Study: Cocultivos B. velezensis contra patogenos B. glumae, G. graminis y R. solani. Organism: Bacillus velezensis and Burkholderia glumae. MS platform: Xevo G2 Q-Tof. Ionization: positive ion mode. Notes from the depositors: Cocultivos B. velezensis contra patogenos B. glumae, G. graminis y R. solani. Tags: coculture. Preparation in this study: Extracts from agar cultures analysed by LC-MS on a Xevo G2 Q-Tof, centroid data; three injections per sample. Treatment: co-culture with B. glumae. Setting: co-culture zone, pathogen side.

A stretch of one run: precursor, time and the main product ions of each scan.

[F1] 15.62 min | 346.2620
Vs [above 50% of base peak]: 346.262
S [20-50%]: 149.033, 162.041
M [5-20%]: 150.040
W [below 5%]: 109.011, 117.060, 136.029, 148.025, 151.029, 163.046, 174.128, 178.072, 210.015, 260.149

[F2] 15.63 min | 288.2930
Vs [above 50% of base peak]: 88.078, 106.089, 288.296
S [20-50%]: 70.069, 245.269
M [5-20%]: 102.092, 117.055, 121.067, 189.114, 247.040, 250.964, 250.993, 258.176, 268.990

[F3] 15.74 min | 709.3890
Vs [above 50% of base peak]: 200.067, 471.308
S [20-50%]: 167.993, 236.016, 266.998, 330.917, 387.272, 511.305, 618.331, 646.920, 653.277
M [5-20%]: 159.078, 654.298, 670.346

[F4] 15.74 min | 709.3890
Vs [above 50% of base peak]: 174.132, 471.305
S [20-50%]: 102.136, 116.053, 119.046, 200.061, 273.202, 465.124, 670.330
M [5-20%]: 335.072, 362.094, 429.265, 551.512, 653.282

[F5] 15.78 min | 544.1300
Vs [above 50% of base peak]: 543.126, 544.126
W [below 5%]: 543.303

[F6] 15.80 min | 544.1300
Vs [above 50% of base peak]: 543.126, 544.127

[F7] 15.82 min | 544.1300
Vs [above 50% of base peak]: 543.127, 544.126

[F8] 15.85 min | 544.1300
Vs [above 50% of base peak]: 543.127, 544.126
W [below 5%]: 543.195

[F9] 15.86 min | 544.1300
Vs [above 50% of base peak]: 543.127, 544.127

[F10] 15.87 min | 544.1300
Vs [above 50% of base peak]: 543.127, 544.126

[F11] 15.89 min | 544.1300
Vs [above 50% of base peak]: 544.127
W [below 5%]: 476.528

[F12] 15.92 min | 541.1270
Vs [above 50% of base peak]: 541.127
W [below 5%]: 541.375

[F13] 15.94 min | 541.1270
Vs [above 50% of base peak]: 541.128
W [below 5%]: 462.152

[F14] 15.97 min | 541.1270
Vs [above 50% of base peak]: 541.128
W [below 5%]: 88.029, 202.067, 214.163, 219.050, 267.097, 294.293, 437.245, 477.328, 520.370

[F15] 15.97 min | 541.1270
Vs [above 50% of base peak]: 541.128
W [below 5%]: 79.047, 116.055, 147.076, 152.051, 172.112, 202.064, 210.187, 214.077, 226.246, 273.016, 390.207, 522.316, 530.648

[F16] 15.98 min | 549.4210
Vs [above 50% of base peak]: 81.072, 95.088, 155.147, 355.292, 383.319
S [20-50%]: 109.105, 127.116, 138.139, 356.292, 377.268
M [5-20%]: 85.103, 175.137, 199.131, 298.351

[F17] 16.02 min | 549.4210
Vs [above 50% of base peak]: 95.089, 127.115, 155.147, 355.290
S [20-50%]: 81.073, 85.104, 109.104, 383.319, 549.424
M [5-20%]: 137.134, 156.151, 356.290, 377.274, 384.326

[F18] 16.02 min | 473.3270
Vs [above 50% of base peak]: 200.066, 473.327
S [20-50%]: 132.003, 202.064
M [5-20%]: 130.994, 134.000, 199.058, 201.065, 267.122
W [below 5%]: 268.127, 269.124

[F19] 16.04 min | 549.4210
Vs [above 50% of base peak]: 95.089, 127.115, 155.146, 355.288, 383.319
S [20-50%]: 81.073, 85.104, 549.422
M [5-20%]: 71.088, 137.135, 356.294, 377.268, 384.321, 405.302

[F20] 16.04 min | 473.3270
Vs [above 50% of base peak]: 200.066
S [20-50%]: 132.003, 202.065, 473.328
M [5-20%]: 130.994, 134.000, 199.059, 201.070, 267.121
W [below 5%]: 269.124

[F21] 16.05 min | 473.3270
Vs [above 50% of base peak]: 200.066
S [20-50%]: 132.003, 202.065, 473.327
M [5-20%]: 130.994, 134.001, 199.057, 201.066, 267.122
W [below 5%]: 150.015, 268.127, 269.122

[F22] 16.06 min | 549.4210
Vs [above 50% of base peak]: 95.088, 127.116, 155.147, 355.291
S [20-50%]: 81.073, 356.291, 383.322, 549.421
M [5-20%]: 85.101, 109.104, 137.135, 298.350, 377.273, 405.312

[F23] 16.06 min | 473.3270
Vs [above 50% of base peak]: 200.067, 473.327
S [20-50%]: 132.003, 202.065
M [5-20%]: 130.995, 134.000, 199.058, 201.067, 267.121, 268.127
W [below 5%]: 132.992, 269.122, 335.186

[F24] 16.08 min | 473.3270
Vs [above 50% of base peak]: 200.066
S [20-50%]: 132.002, 202.065, 473.327
M [5-20%]: 134.000, 199.058, 201.066, 267.123
W [below 5%]: 130.995, 268.129

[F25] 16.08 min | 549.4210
Vs [above 50% of base peak]: 95.089, 127.114, 155.147, 355.290
S [20-50%]: 71.089, 81.074, 85.103, 356.292, 377.266, 383.325, 549.413
M [5-20%]: 96.089, 109.104, 369.262

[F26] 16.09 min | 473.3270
Vs [above 50% of base peak]: 200.066
S [20-50%]: 132.002, 202.064, 473.327
M [5-20%]: 130.995, 134.000, 199.058, 201.065, 267.122
W [below 5%]: 132.995, 268.130, 269.122

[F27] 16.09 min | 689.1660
Vs [above 50% of base peak]: 689.167
W [below 5%]: 343.024

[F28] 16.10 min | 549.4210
Vs [above 50% of base peak]: 95.089, 155.147, 355.291, 549.416
S [20-50%]: 71.088, 81.072, 85.106, 109.107, 127.112, 377.267, 383.329
M [5-20%]: 298.348, 376.063, 405.304

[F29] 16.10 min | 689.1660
Vs [above 50% of base peak]: 689.167
W [below 5%]: 689.499

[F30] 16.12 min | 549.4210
Vs [above 50% of base peak]: 155.147, 355.285
S [20-50%]: 127.112, 298.350, 356.283, 377.267, 383.327, 529.333
M [5-20%]: 74.099, 81.076, 95.089, 109.104, 172.039, 269.253

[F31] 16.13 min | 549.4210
Vs [above 50% of base peak]: 81.073, 95.088, 109.104, 298.357, 355.286
S [20-50%]: 111.083, 127.111, 146.095, 177.046, 356.284, 377.280, 383.311, 399.176, 480.740

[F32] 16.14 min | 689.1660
Vs [above 50% of base peak]: 689.167
W [below 5%]: 174.133, 343.033, 508.015, 678.852

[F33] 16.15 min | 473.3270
Vs [above 50% of base peak]: 200.066
S [20-50%]: 132.002, 202.065, 473.325
M [5-20%]: 130.995, 134.000, 199.058, 201.068, 267.122, 269.122
W [below 5%]: 268.128, 335.182

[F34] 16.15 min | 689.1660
Vs [above 50% of base peak]: 689.167
W [below 5%]: 473.321, 535.328, 539.341

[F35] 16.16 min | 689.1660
Vs [above 50% of base peak]: 689.167
W [below 5%]: 198.044, 228.180, 433.201, 537.483, 538.343, 539.348, 579.596

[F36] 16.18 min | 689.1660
Vs [above 50% of base peak]: 689.166
W [below 5%]: 116.053, 122.104, 129.070, 130.159, 246.196, 479.326, 539.359, 550.298, 632.481, 650.373

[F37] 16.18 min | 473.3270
Vs [above 50% of base peak]: 200.066, 473.327
S [20-50%]: 132.002, 202.064
M [5-20%]: 134.000, 199.056, 201.066, 267.122
W [below 5%]: 130.993, 268.134, 269.117, 335.182, 337.179

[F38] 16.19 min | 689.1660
Vs [above 50% of base peak]: 689.165
W [below 5%]: 88.025, 167.994, 175.113, 285.041, 351.212, 473.326, 475.318, 503.329, 537.359, 595.400, 648.338, 685.062, 687.564

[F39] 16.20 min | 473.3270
Vs [above 50% of base peak]: 200.066, 473.326
S [20-50%]: 132.002, 202.065
M [5-20%]: 130.995, 134.001, 199.056, 201.063, 267.120, 268.130
W [below 5%]: 132.995, 187.043, 203.068, 269.121

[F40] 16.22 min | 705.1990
Vs [above 50% of base peak]: 705.197
W [below 5%]: 145.101, 147.064, 172.114, 174.130, 264.276, 291.357, 334.146, 343.032, 535.341, 555.324, 555.372, 593.893, 694.282

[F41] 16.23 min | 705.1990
Vs [above 50% of base peak]: 705.198
W [below 5%]: 139.053, 174.131, 351.266, 540.372, 555.348

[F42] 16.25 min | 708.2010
Vs [above 50% of base peak]: 708.198
M [5-20%]: 418.258, 474.318, 530.383, 706.191
W [below 5%]: 174.131, 200.067, 226.092, 239.117, 302.045, 362.190, 419.247, 475.323, 660.149

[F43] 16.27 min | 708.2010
Vs [above 50% of base peak]: 708.196
M [5-20%]: 474.318
W [below 5%]: 174.132, 200.064, 274.041, 302.039, 368.070, 418.262, 419.269, 475.329, 706.197

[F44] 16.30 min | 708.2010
Vs [above 50% of base peak]: 708.198
M [5-20%]: 302.043, 474.312
W [below 5%]: 174.128, 176.113, 181.128, 200.065, 252.203, 265.173, 418.250, 530.385, 706.198

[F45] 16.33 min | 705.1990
Vs [above 50% of base peak]: 705.199
W [below 5%]: 174.134, 538.355, 664.053

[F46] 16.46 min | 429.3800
Vs [above 50% of base peak]: 165.095
M [5-20%]: 121.068, 137.100, 149.100, 163.115, 164.086, 166.098, 177.095, 191.111, 205.126
W [below 5%]: 107.089, 119.088, 135.085, 136.092

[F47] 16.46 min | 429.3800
Vs [above 50% of base peak]: 165.095
M [5-20%]: 135.083, 137.099, 149.100, 163.115, 164.087, 166.100, 177.095, 191.111, 205.126
W [below 5%]: 107.089, 109.104, 119.088, 121.068

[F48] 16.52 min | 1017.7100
Vs [above 50% of base peak]: 1017.713
S [20-50%]: 347.225, 693.477
M [5-20%]: 694.481, 709.471, 710.475
W [below 5%]: 348.229, 387.256, 665.482, 681.478, 695.487

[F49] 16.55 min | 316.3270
Vs [above 50% of base peak]: 88.079, 106.091, 316.329
S [20-50%]: 70.069, 298.308
M [5-20%]: 71.084, 89.086, 102.092, 133.107, 213.120, 246.126, 272.298, 285.940, 298.334

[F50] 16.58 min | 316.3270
Vs [above 50% of base peak]: 88.078, 106.090, 316.328
S [20-50%]: 70.068, 298.317
M [5-20%]: 71.090, 81.073, 102.095, 118.032, 162.054, 186.135, 252.132, 272.295
W [below 5%]: 93.051

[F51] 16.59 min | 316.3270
Vs [above 50% of base peak]: 70.069, 88.079, 106.089, 316.325
M [5-20%]: 102.093, 237.123, 238.116, 278.148, 298.312, 299.317
W [below 5%]: 83.941, 117.059, 145.086, 206.101

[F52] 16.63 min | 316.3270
Vs [above 50% of base peak]: 88.078, 106.090, 316.329
S [20-50%]: 70.068, 298.316
M [5-20%]: 85.096, 102.095, 107.093, 133.106, 157.090, 213.121, 254.289, 270.273, 299.326

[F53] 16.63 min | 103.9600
Vs [above 50% of base peak]: 77.042, 93.060
S [20-50%]: 80.055
M [5-20%]: 67.053, 78.035, 92.048, 92.054, 92.058

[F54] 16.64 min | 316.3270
Vs [above 50% of base peak]: 88.079, 316.327
S [20-50%]: 70.068, 102.092, 106.089, 298.317
W [below 5%]: 71.071, 106.118, 107.088, 141.977, 198.140, 212.117, 215.169, 282.184

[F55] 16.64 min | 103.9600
Vs [above 50% of base peak]: 65.042, 92.053, 93.061
M [5-20%]: 67.057, 77.039, 77.046, 79.059, 80.048, 92.111

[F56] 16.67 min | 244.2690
Vs [above 50% of base peak]: 124.090
M [5-20%]: 83.063, 107.063, 148.090

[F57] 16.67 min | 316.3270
Vs [above 50% of base peak]: 88.077, 106.090, 316.327
S [20-50%]: 298.313
M [5-20%]: 70.068, 85.104, 102.097, 107.094, 167.996, 223.120, 272.305
W [below 5%]: 68.053, 71.086, 310.367

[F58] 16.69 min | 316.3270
Vs [above 50% of base peak]: 88.078, 106.089, 316.328
S [20-50%]: 70.068, 102.095
M [5-20%]: 298.312
W [below 5%]: 68.052, 71.090, 85.104, 108.093, 245.895, 262.121, 299.330, 303.800

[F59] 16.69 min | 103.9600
Vs [above 50% of base peak]: 65.043, 92.052, 93.060
S [20-50%]: 77.033
M [5-20%]: 67.053, 67.061, 77.040, 77.045, 91.054

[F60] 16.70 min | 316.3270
Vs [above 50% of base peak]: 88.079, 106.090, 316.327
S [20-50%]: 70.068
M [5-20%]: 71.089, 85.105, 102.085, 102.094, 272.298, 298.317
W [below 5%]: 107.086, 213.121, 254.292, 314.174

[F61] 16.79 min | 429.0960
Vs [above 50% of base peak]: 147.068
S [20-50%]: 73.051, 149.050, 324.992, 325.985
M [5-20%]: 148.072, 198.136, 207.046, 208.027, 232.200, 326.987, 328.203, 356.922, 396.253

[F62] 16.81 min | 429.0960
Vs [above 50% of base peak]: 73.048, 147.068, 149.046
S [20-50%]: 150.050, 207.038, 242.047, 324.992, 341.020
M [5-20%]: 147.058, 187.792, 196.121, 345.240, 395.734, 424.781

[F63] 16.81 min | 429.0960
Vs [above 50% of base peak]: 147.068
S [20-50%]: 73.050, 149.047, 207.036, 324.990, 341.021, 346.186
M [5-20%]: 95.089, 148.072, 151.047, 325.008, 325.999, 342.020, 359.030

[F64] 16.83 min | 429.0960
Vs [above 50% of base peak]: 147.070, 149.047
S [20-50%]: 73.050, 324.992
M [5-20%]: 91.058, 95.088, 150.044, 159.969, 194.143, 198.129, 270.066, 324.977, 326.982, 341.024

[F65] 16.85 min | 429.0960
Vs [above 50% of base peak]: 73.048, 147.067, 149.053, 324.985
S [20-50%]: 90.982, 191.002, 207.035, 212.145, 240.176, 322.316, 325.990, 341.024
M [5-20%]: 133.104, 369.214
